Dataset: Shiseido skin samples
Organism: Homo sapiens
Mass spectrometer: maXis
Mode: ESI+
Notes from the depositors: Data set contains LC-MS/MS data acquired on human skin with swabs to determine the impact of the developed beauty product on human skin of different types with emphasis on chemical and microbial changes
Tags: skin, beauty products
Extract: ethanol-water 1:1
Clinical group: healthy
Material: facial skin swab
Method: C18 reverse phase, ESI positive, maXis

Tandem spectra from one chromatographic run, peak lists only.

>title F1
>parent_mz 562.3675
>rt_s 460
Ion m/z	Height
562.3669	1.00
560.8585	0.05
560.5219	0.03
560.3957	0.04
560.3615	0.03
560.1293	0.03
559.8517	0.06
559.3680	0.03
559.1212	0.04
516.8990	0.03
479.2457	0.03
463.2415	0.04
462.9806	0.03
379.3238	0.03
377.2356	0.06
375.2476	0.03
357.2980	0.03
349.3034	0.04
344.6534	0.02
333.3354	0.06
311.2957	0.03
309.2778	0.03
307.3531	0.06
289.1258	0.04
218.1029	0.04
166.1307	0.05
111.1164	0.04
109.0677	0.04
89.0591	0.06
85.0993	0.05

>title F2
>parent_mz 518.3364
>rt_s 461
Ion m/z	Height
518.3436	1.00
515.8349	0.05
515.3301	0.08
515.2175	0.04
507.4964	0.10
507.3749	0.09
499.9861	0.07
498.9944	0.07
498.4911	0.03
473.8140	0.05
470.8399	0.05
467.8004	0.07
457.1767	0.05
454.8015	0.06
453.9537	0.03
443.1928	0.07
416.2139	0.03
410.3387	0.04
404.4936	0.06
361.2803	0.06
349.1568	0.03
339.9474	0.04
317.1743	0.04
303.9487	0.05
284.2655	0.05
277.0997	0.03
267.9583	0.02
266.9485	0.05
265.1601	0.04
238.9504	0.06
197.9095	0.04
195.0667	0.04
194.1646	0.07
133.0857	0.11

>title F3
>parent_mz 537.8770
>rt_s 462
Ion m/z	Height
527.9857	0.79
521.3817	0.38
518.2556	0.53
516.8757	0.40
497.7864	0.52
483.7587	0.58
477.2593	1.00
467.9806	0.76
445.1970	0.45
437.2450	0.34
417.1041	0.59
414.0074	0.70
404.9926	0.53
373.1007	0.61
361.1740	0.43
360.8502	0.44
309.2722	0.69
232.1274	0.56
177.1183	0.71
166.0870	0.59
133.0710	0.17
89.0693	0.90

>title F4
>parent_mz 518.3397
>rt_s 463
Ion m/z	Height
518.3447	1.00
516.3761	0.01
515.3578	0.06
507.9822	0.05
507.5106	0.10
507.3624	0.11
500.3434	0.04
483.9191	0.05
479.0970	0.05
459.3281	0.06
457.3489	0.04
426.3356	0.05
424.4685	0.07
395.4876	0.11
390.8495	0.06
359.1981	0.05
333.1837	0.05
326.2329	0.03
318.0887	0.02
307.8539	0.01
302.8411	0.05
295.0332	0.02
245.1349	0.05
231.1004	0.05
229.1122	0.06
225.2514	0.04
221.0249	0.03
162.0568	0.07

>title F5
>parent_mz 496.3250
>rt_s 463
Ion m/z	Height
496.3309	1.00
494.5844	0.09
493.8168	0.08
485.3399	0.13
476.3646	0.10
469.9872	0.02
467.4370	0.02
459.1588	0.04
419.2278	0.05
418.1887	0.05
417.1990	0.06
400.3751	0.08
399.8677	0.03
381.8420	0.12
364.8669	0.07
361.3797	0.10
357.2402	0.05
345.0676	0.04
341.8493	0.14
339.2375	0.13
223.9264	0.10
221.1458	0.11
201.1129	0.09
166.0854	0.10
133.0869	0.12
85.0992	0.10

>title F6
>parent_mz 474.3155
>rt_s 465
Ion m/z	Height
474.3134	1.00
471.8016	0.16
469.2084	0.18
457.1652	0.16
448.8465	0.14
447.9074	0.06
428.3746	0.17
371.8391	0.28
313.2721	0.22
309.8810	0.24
309.2727	0.18
273.8690	0.06
262.9100	0.24
177.1413	0.30
155.1378	0.03

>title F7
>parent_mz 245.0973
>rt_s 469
Ion m/z	Height
234.1562	1.00
223.7624	0.50
212.1495	0.91
194.1300	0.66
185.1288	0.18
178.9897	0.46

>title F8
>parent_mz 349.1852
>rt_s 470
Ion m/z	Height
349.1825	1.00
347.1740	0.05
331.3124	0.10
329.9586	0.07
313.2990	0.07
312.3799	0.06
308.8902	0.10
268.1362	0.08
249.0623	0.04
243.8805	0.02

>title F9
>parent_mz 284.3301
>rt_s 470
Ion m/z	Height
284.3312	1.00
267.1429	0.06
249.0752	0.10
242.2786	0.08
228.9258	0.05
215.1039	0.10
189.0305	0.12
164.1577	0.12
141.1600	0.08

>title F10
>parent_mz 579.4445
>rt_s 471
Ion m/z	Height
579.4466	0.23
577.4080	0.06
576.7645	0.04
562.7756	0.05
560.7533	0.09
558.7770	0.12
557.4430	0.07
536.9374	0.08
533.9017	0.06
513.3832	0.05
473.3980	0.08
454.8133	0.06
431.3588	0.07
429.3573	0.07
408.0730	0.10
391.8548	0.06
346.8156	0.05
340.8859	0.05
312.2993	0.16
311.3781	0.08
311.2933	1.00
273.0977	0.06
187.0366	0.08
151.1008	0.06
87.0467	0.07

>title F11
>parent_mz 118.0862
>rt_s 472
Ion m/z	Height
118.1122	0.05
118.0864	1.00

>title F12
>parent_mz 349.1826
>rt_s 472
Ion m/z	Height
349.1832	1.00
347.2100	0.18
344.8918	0.10
332.8548	0.08
317.8848	0.14
315.3075	0.13
311.9119	0.18
185.1264	0.12

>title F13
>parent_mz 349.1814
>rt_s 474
Ion m/z	Height
349.1827	1.00
347.2891	0.13
346.9655	0.10
343.1384	0.17
331.3121	0.18
331.2614	0.12
318.8855	0.05
313.2841	0.16
312.8260	0.07
274.8977	0.14
219.1724	0.10
182.9559	0.09

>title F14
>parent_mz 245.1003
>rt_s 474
Ion m/z	Height
245.0981	1.00
232.9333	0.27
203.1371	0.20
202.8981	0.12
194.1377	0.13
152.9908	0.27
133.9728	0.24
124.0866	0.26
107.0658	0.24
97.1028	0.19

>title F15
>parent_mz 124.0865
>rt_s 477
Ion m/z	Height
124.0869	1.00
107.0574	0.08

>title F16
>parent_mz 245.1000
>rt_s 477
Ion m/z	Height
245.0989	1.00
124.0871	0.28

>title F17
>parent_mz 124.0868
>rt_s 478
Ion m/z	Height
124.0869	1.00
107.0626	0.09

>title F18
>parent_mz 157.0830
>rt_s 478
Ion m/z	Height
157.0836	1.00
134.0047	0.10
95.0850	0.15

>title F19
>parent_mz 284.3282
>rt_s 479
Ion m/z	Height
284.3322	1.00
265.2569	0.11
262.8888	0.12
240.9255	0.12
226.2127	0.11

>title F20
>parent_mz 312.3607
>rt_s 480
Ion m/z	Height
312.3607	1.00
310.2297	0.10
292.8360	0.09
278.8804	0.13
234.8710	0.10
194.1405	0.07
173.0450	0.05
171.0593	0.05
110.0990	0.04

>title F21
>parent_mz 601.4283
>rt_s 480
Ion m/z	Height
601.4263	1.00
599.4432	0.11
598.7096	0.06
598.4608	0.04
598.4120	0.12
595.7796	0.06
582.5502	0.02
370.2992	0.05
323.1953	0.06
317.1545	0.05
311.2847	0.08
309.2756	0.02
284.2668	0.06
283.2613	0.06
266.2553	0.11
247.2346	0.06
203.1337	0.10
199.1259	0.06
95.0832	0.05

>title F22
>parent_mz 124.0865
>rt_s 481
Ion m/z	Height
124.2321	0.03
124.0873	1.00
124.0401	0.13
123.0909	0.09

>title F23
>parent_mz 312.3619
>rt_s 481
Ion m/z	Height
312.3642	1.00
310.2051	0.08
252.2749	0.06
201.2466	0.03

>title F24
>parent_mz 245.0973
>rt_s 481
Ion m/z	Height
245.0999	1.00
221.1465	0.06
216.0810	0.11
202.1272	0.16

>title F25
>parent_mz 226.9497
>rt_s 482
Ion m/z	Height
210.8511	0.03
204.8053	0.06
203.1398	0.27
158.9674	0.49
90.9775	1.00

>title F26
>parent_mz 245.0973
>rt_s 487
Ion m/z	Height
245.1000	1.00
212.1473	0.24
179.9770	0.05
161.9737	0.18
158.8905	0.15
157.0919	0.20
124.0873	0.21
104.9474	0.16

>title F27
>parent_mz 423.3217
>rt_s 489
Ion m/z	Height
408.2429	0.50
401.1278	0.59
397.2121	0.51
395.2200	1.00
377.2375	0.40
376.9012	0.46
369.7191	0.56
361.8575	0.42
348.9055	0.47
288.1408	0.36
284.8103	0.50
274.0514	0.33
242.0644	0.36
238.8832	0.63
197.0653	0.75
175.0103	0.60
173.1043	0.33

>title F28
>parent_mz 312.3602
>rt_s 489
Ion m/z	Height
312.3622	1.00
310.3098	0.14
229.7359	0.04
181.1235	0.16
118.9647	0.18

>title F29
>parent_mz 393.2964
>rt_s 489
Ion m/z	Height
393.2968	1.00
390.7195	0.01
389.9528	0.01
217.0709	0.01
184.8903	0.02

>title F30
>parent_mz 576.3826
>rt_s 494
Ion m/z	Height
576.3845	1.00
574.4829	0.04
574.4306	0.03
574.3782	0.06
573.8766	0.05
573.4438	0.04
573.3835	0.06
558.4913	0.03
550.7908	0.03
511.8739	0.05
506.0458	0.03
471.3240	0.03
465.8793	0.05
464.2504	0.04
460.8043	0.03
459.3002	0.05
438.7477	0.05
400.8428	0.05
374.8090	0.04
311.2908	0.02
309.1945	0.03
221.1311	0.05
201.8656	0.04
177.1210	0.07
133.1000	0.04

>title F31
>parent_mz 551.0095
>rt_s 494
Ion m/z	Height
549.3804	0.74
549.0135	0.87
538.5016	0.94
537.0023	0.35
526.4929	0.74
516.7698	0.56
500.7586	0.57
484.7819	0.84
484.7490	1.00
460.8014	0.60
423.9191	0.57
420.2232	0.79
359.8142	0.77
356.2652	0.93
338.3144	0.49
292.1704	0.81
250.9000	0.77
189.1186	0.29
133.0854	0.98
127.1552	0.23
117.9616	0.98

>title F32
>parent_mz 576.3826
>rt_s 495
Ion m/z	Height
576.3858	1.00
574.4401	0.03
573.9043	0.04
573.4097	0.05
567.2991	0.02
559.3577	0.03
548.1557	0.04
546.8116	0.02
533.6990	0.03
525.2828	0.02
523.2451	0.02
500.3394	0.03
463.2626	0.02
439.2596	0.03
428.3633	0.02
402.2882	0.04
341.3334	0.03
337.3071	0.04
311.3251	0.04
310.1778	0.03
177.1136	0.02
133.0867	0.04
89.0592	0.03
80.9466	0.02

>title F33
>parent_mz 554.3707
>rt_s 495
Ion m/z	Height
554.3753	1.00
552.3585	0.06
551.9067	0.05
543.3969	0.05
536.9960	0.04
523.2596	0.04
513.4150	0.04
452.9316	0.05
422.7753	0.05
421.2414	0.04
417.7402	0.06
384.9688	0.04
375.2017	0.04
326.3046	0.05
291.0556	0.05
232.1307	0.08
186.9482	0.04
177.1100	0.06
176.0683	0.06
161.1160	0.06
142.9458	0.06
134.0931	0.08
113.1330	0.06

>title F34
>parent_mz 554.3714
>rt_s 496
Ion m/z	Height
554.3681	1.00
552.6478	0.03
551.8621	0.05
551.6295	0.03
551.4688	0.03
548.6555	0.02
538.9631	0.04
537.7695	0.03
536.9868	0.06
536.7902	0.03
529.4872	0.02
527.9960	0.05
520.7452	0.05
518.7489	0.04
490.7660	0.02
464.2589	0.03
463.4098	0.05
462.2274	0.04
460.8002	0.02
453.7582	0.04
423.7689	0.03
398.8396	0.05
387.2373	0.04
364.8568	0.05
227.7758	0.02
221.1431	0.03
133.0827	0.09

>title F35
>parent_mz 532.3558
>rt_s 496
Ion m/z	Height
532.3596	1.00
530.3721	0.10
529.3684	0.07
494.6750	0.06
468.8287	0.12
451.4933	0.03
437.2335	0.08
421.2663	0.10
419.8097	0.05
413.2324	0.06
395.4824	0.07
284.1826	0.09
244.8450	0.08
176.0950	0.09
162.9088	0.09

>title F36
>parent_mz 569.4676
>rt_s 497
Ion m/z	Height
569.4691	1.00
567.4392	0.16
554.3041	0.05
552.6976	0.08
550.6929	0.04
549.3287	0.12
524.7737	0.17
507.2737	0.16
481.3686	0.09
461.7759	0.13
460.8147	0.08
442.7938	0.13
440.8034	0.11
426.7895	0.20
390.8676	0.16
323.2579	0.09
312.3139	0.11
301.2882	0.16
300.8715	0.15
286.2768	0.05
231.0441	0.06

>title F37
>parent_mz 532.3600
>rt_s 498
Ion m/z	Height
532.3599	1.00
529.3944	0.06
527.0324	0.11
526.0422	0.03
525.2855	0.09
491.7890	0.05
487.7711	0.05
414.1390	0.05
396.2246	0.06
389.1094	0.05
342.8026	0.05
298.9093	0.07
235.1668	0.07
226.9557	0.06

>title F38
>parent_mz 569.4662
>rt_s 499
Ion m/z	Height
563.8576	0.29
553.9994	0.32
551.7349	0.60
540.5028	0.23
532.8636	0.74
532.3466	0.89
528.9874	0.53
483.3642	0.21
479.3871	0.73
463.4470	0.39
460.8680	0.48
458.8415	0.53
431.9384	0.63
412.9999	0.45
404.3325	0.70
401.7545	0.63
391.8566	1.00
345.8484	0.41
343.7773	0.48
312.3145	0.52
311.3096	0.44
211.2081	0.53
175.9878	0.60

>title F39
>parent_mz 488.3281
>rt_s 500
Ion m/z	Height
485.3569	0.50
477.8364	1.00
474.3048	0.22
473.3122	0.35
469.0598	0.35
437.7780	0.66
436.7774	0.60
393.8199	0.58
352.8185	0.43
324.8219	0.80
290.1519	0.50
244.9018	0.45
233.1131	0.55
150.0493	0.69
101.0667	0.61

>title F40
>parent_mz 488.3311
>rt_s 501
Ion m/z	Height
488.3262	1.00
473.3261	0.18
471.7661	0.13
470.1457	0.15
448.8095	0.27
442.3235	0.28
400.9926	0.19
386.8544	0.33
370.8417	0.19
359.8018	0.19
301.8873	0.08
274.1423	0.19
233.1202	0.43
